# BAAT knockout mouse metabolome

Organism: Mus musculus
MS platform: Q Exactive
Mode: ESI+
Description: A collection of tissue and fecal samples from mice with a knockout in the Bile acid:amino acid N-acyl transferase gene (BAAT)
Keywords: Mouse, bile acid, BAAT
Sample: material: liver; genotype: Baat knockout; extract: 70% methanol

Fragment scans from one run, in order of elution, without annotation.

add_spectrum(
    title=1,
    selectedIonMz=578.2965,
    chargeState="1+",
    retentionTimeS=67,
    mass_to_charge=[86.096,158.026,176.037,210.081,212.036,224.097,226.112,230.047,272.117,317.116],
    rel_int=[16,17,14,15,21,15,100,16,30,25]
)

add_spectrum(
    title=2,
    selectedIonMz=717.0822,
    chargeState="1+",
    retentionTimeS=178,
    mass_to_charge=[91.063,161.065,184.121,222.904,240.955,245.976,255.979,299.963,378.030,412.015],
    rel_int=[8,6,7,6,17,12,14,15,7,100]
)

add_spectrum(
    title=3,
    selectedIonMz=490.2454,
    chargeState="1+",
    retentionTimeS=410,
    mass_to_charge=[91.069,203.021,205.016,283.098,301.110,413.197,429.193,431.208,449.219,467.226],
    rel_int=[5,21,5,7,8,8,6,15,100,17]
)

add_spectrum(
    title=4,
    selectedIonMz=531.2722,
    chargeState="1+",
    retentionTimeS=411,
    mass_to_charge=[174.990,203.022,251.058,301.111,411.183,413.194,431.208,449.219,449.279,467.230],
    rel_int=[7,17,6,8,8,7,8,100,9,19]
)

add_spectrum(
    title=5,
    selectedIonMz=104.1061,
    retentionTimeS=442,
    mass_to_charge=[50.953,58.065,60.081,104.107],
    rel_int=[5,35,21,100]
)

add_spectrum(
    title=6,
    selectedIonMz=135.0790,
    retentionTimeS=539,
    mass_to_charge=[84.032,93.045,94.052,135.079],
    rel_int=[12,100,52,41]
)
